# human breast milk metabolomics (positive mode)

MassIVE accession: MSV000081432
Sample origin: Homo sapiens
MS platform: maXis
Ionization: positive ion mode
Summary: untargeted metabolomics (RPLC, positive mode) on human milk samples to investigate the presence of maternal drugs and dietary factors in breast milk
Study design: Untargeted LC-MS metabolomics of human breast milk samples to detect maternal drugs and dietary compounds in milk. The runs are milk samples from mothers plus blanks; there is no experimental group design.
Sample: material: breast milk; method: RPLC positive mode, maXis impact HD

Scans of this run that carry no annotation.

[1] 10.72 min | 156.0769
80.0447  10
87.9493  7
103.0498  10
104.0418  6
127.0583  12
128.0570  11
129.0673  12
139.1080  7
143.0688  8
153.0507  7
154.0618  13
156.0767  100

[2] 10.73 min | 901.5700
87.0428  16
90.9782  15
150.9309  14
157.1178  14
200.1145  20
203.1210  33
205.0993  14
226.9471  13
229.1277  14
233.1644  23
252.0485  17
258.1569  15
284.9535  14
343.1924  13
373.2151  14
515.2899  15
647.3854  13
705.4377  15
707.5458  17
730.9427  14
789.9741  14
901.5656  100

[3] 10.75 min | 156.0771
50.0419  4
78.0671  8
80.0483  9
104.0439  8
112.0703  8
128.0569  14
129.0681  8
130.0673  8
154.0609  14
156.0776  100

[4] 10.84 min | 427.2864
101.0559  14
107.9642  15
145.0970  16
148.1030  14
149.0923  29
158.9580  28
163.1070  33
163.1382  13
165.0846  100
165.1169  13
168.9705  13
173.1012  29
173.1300  14
175.0367  13
186.1045  14
189.0830  14
191.1083  36
202.9570  16
205.1172  26
305.1931  13
343.1746  13
427.2857  68

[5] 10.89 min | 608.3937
101.1154  12
132.9760  10
148.9772  10
162.9902  20
165.0880  10
177.0032  11
189.0110  11
200.9469  11
226.9447  14
285.2185  13
327.2093  10
343.2040  15
356.0664  10
385.1592  10
394.1800  10
457.2693  13
466.5311  11
470.3428  11
565.4210  11
589.3514  10
605.4814  10
608.3933  100

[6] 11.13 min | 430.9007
87.0438  13
90.9741  48
95.0828  14
101.0666  13
133.0791  14
139.8475  19
158.9587  31
159.9622  14
161.0173  15
172.0906  14
220.7599  15
226.9482  43
227.0207  17
313.1185  13
349.2313  12
356.2808  13
359.9295  14
361.2280  13
365.0945  100
366.0900  23
369.0907  13
429.2694  40

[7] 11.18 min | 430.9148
85.9153  15
90.9795  16
129.1504  17
158.9657  25
172.1001  15
177.0130  31
178.9471  17
184.9828  14
200.1290  26
203.0529  13
203.1096  13
215.1240  15
226.9511  20
235.1108  13
243.0683  14
254.0901  14
265.1395  16
319.1549  15
324.1854  13
327.2240  13
365.1082  100
365.1798  19

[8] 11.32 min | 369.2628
80.9464  48
94.8730  59
95.0881  58
104.0110  59
132.9897  55
148.9790  46
161.1378  49
164.0043  53
164.1596  49
173.0980  48
199.0734  49
223.0951  53
233.0763  53
280.2016  51
293.2472  54
299.1563  48
301.1538  53
309.1672  49
321.1473  49
324.3351  95
367.2498  57
369.2615  100

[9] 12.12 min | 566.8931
45.9877  12
90.9755  11
97.0637  11
125.9357  11
149.1366  12
158.9646  84
162.9975  17
167.1271  13
172.1015  12
174.9544  13
177.0202  11
226.9539  100
227.9547  15
230.9879  11
267.0439  18
296.9827  18
312.9845  13
315.1231  12
335.1937  12
365.1063  12
371.2640  11
372.1033  12

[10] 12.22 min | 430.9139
90.9766  63
91.0588  13
135.0005  12
148.9858  13
149.0028  12
158.9636  100
159.0046  13
161.0222  21
161.1070  14
175.0041  15
184.8934  12
201.1255  15
206.0378  12
226.9526  41
231.0712  13
242.9843  14
365.1071  82
366.1066  20
373.3460  15
428.3140  17
429.2873  20
429.3208  23

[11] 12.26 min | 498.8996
90.9765  63
138.1034  11
158.9647  100
162.9984  19
172.0973  12
177.0184  12
179.0687  11
206.0885  12
226.9506  37
230.9889  11
232.0263  14
254.1017  23
259.1649  11
265.1481  12
273.1639  12
284.9582  12
340.8788  11
363.2473  11
365.1053  44
366.1041  15
413.3031  11
497.3607  16

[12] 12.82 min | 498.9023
90.9784  11
101.0579  12
129.9897  9
158.9644  100
158.9921  10
162.9964  18
172.0976  12
177.0190  9
208.0314  10
226.9547  61
229.0151  9
248.9984  9
255.0541  9
266.1404  9
279.0840  10
335.0477  10
361.0734  10
365.1075  53
366.1136  20
395.1571  9
497.1488  9
497.3660  9

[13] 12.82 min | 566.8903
120.9838  12
158.9635  38
161.0206  13
163.0007  22
177.0153  23
216.1543  11
226.9521  100
251.0414  13
259.0282  13
267.0443  33
275.0539  11
294.9528  11
329.0277  11
333.0023  12
343.2278  17
345.2076  11
357.0168  11
362.9266  19
403.0117  20
467.2948  11
493.1855  12
564.3591  15

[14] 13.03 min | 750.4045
709.3776  100
710.3806  46
710.4765  4
711.3755  42
712.3804  18
713.3786  7

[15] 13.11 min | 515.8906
102.1275  71
103.0173  64
107.9888  59
147.0723  76
148.9830  63
158.9644  90
161.0171  89
162.9943  65
175.0045  62
175.9568  98
176.9760  69
177.0079  59
187.1186  67
214.0864  81
226.9527  90
241.0516  61
242.2838  62
261.0982  56
365.1080  81
367.2172  64
386.9677  81
513.4377  100

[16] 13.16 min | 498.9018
90.9762  58
147.0412  13
148.9787  14
158.9642  100
161.0201  15
163.1087  15
172.0975  24
174.1056  15
177.0160  16
186.1142  24
194.0755  13
226.9510  49
229.0372  19
254.0974  13
254.7775  15
281.7430  13
305.0830  14
362.1878  13
365.1053  77
376.2856  14
410.2541  15
497.3246  13

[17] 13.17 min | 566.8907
66.0726  8
90.9790  19
109.0284  8
158.9648  53
162.9977  10
185.9921  8
199.0024  8
205.0400  9
226.9523  100
229.0798  9
230.9802  15
267.0475  10
269.1382  8
282.9789  7
294.1452  7
295.0129  9
336.1431  7
348.9567  8
365.1086  17
428.1034  8
564.3819  10
564.6492  8

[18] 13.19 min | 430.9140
87.0464  12
90.9773  62
97.8679  11
101.0656  11
107.9661  11
158.9647  67
162.9995  10
168.1096  14
183.9698  11
187.1188  11
204.1869  11
213.0107  12
226.9537  41
229.0856  12
237.1597  12
277.2499  12
303.1104  13
365.1054  100
366.1074  15
428.3160  15
429.2848  15
429.3379  13

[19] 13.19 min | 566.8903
82.0694  10
90.9762  16
107.9719  10
135.0041  12
158.9647  48
177.0108  25
194.0698  8
226.9518  100
247.0537  11
254.1020  9
267.0461  13
268.9685  9
269.0630  9
273.1641  9
285.0055  11
343.2164  9
365.1035  9
451.2341  9
499.3972  12
523.3730  9
564.3793  10
565.3735  12

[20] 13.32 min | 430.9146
87.0410  12
90.9766  37
91.9770  10
148.9931  14
158.9646  48
160.0868  11
160.1170  11
160.8397  10
162.9996  15
186.1117  10
197.9777  11
226.9543  37
227.0291  15
247.0948  13
327.2200  11
347.0902  19
358.2384  11
365.1052  100
366.1116  23
381.1954  10
429.2803  22
429.3152  13

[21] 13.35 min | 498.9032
90.9777  41
107.9662  14
135.0059  13
158.9642  100
161.0196  14
163.0016  21
184.9823  13
198.9940  12
226.9536  85
268.1104  12
282.1403  12
296.9988  12
313.7122  13
334.1162  14
343.2202  12
360.2158  12
361.1674  13
361.9042  12
365.1055  99
366.1071  26
422.8632  12
478.3286  12

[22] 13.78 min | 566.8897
90.9766  32
148.9836  26
156.1448  12
156.9855  13
158.9643  96
161.0215  15
162.9966  20
177.0148  26
217.0960  13
226.9534  100
231.0962  19
267.0441  31
311.1613  13
313.0929  14
329.2023  15
343.2188  21
344.1223  13
359.2130  15
363.1533  17
365.1067  30
434.3407  13
564.3792  19

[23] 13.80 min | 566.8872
90.9779  14
91.9810  10
107.9662  15
110.0207  12
158.9649  61
163.0011  17
175.0327  11
177.0150  12
213.0119  11
213.2412  11
226.9531  100
227.0425  11
229.0184  11
254.1052  12
261.1178  12
263.2034  11
267.0459  20
267.0713  17
296.9851  13
333.2193  12
345.2090  11
564.3877  15

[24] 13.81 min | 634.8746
90.9786  45
139.9763  18
148.9869  20
158.9648  100
169.0440  15
198.9603  16
226.9516  93
227.9569  16
228.9665  16
243.9330  16
247.2163  19
267.0444  22
283.2632  15
292.0828  28
329.2037  21
335.0310  22
353.1317  15
362.9274  23
365.0990  17
375.2799  15
394.9705  17
411.0598  16

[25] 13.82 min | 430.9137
90.9769  65
148.9883  11
158.9653  100
159.9661  11
160.0088  8
161.0238  11
162.9959  20
186.9806  9
203.0513  9
213.0158  9
226.9527  55
227.0698  13
257.1472  9
289.2400  8
299.1839  10
303.9250  9
337.1430  9
339.1827  9
365.1064  79
429.2153  12
429.2855  11
429.3366  12

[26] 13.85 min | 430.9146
90.9775  40
129.0125  13
137.0639  15
139.0562  14
147.1934  17
158.0936  13
158.9652  80
161.0264  14
162.9968  19
172.0921  22
184.8897  26
213.0109  20
221.1097  15
226.9535  100
231.0931  13
267.0572  15
365.1042  98
366.1096  20
385.2347  15
429.2265  14
429.2909  15
429.3637  14

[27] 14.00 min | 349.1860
121.0561  10
133.0995  10
162.0193  9
168.9979  8
193.0113  8
193.0831  8
194.9613  17
195.9581  10
198.9945  11
216.9296  8
229.1085  9
234.0969  9
235.1017  9
244.9655  10
268.0540  8
288.2101  9
293.1377  10
303.2325  9
347.1732  12
347.2606  14
347.2924  8
349.1845  100

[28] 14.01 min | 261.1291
96.0792  12
121.0648  20
122.0599  13
123.0416  16
128.0627  11
133.0658  22
146.0749  19
147.0784  27
148.0820  21
149.0569  20
151.0295  12
154.9660  11
161.0963  16
164.1076  14
173.1273  11
176.1166  13
189.0891  22
204.0982  16
206.1146  19
219.1246  13
220.1728  17
261.1293  100

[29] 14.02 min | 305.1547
95.0830  9
128.0625  9
140.0694  11
142.0620  10
143.0850  9
164.1016  8
169.0918  10
184.0763  8
186.1127  8
204.1457  8
212.1061  9
245.1591  9
258.1435  9
260.9874  8
261.0645  7
263.1498  8
264.1052  9
267.1278  9
280.1549  9
303.1312  13
303.1832  9
305.1544  100
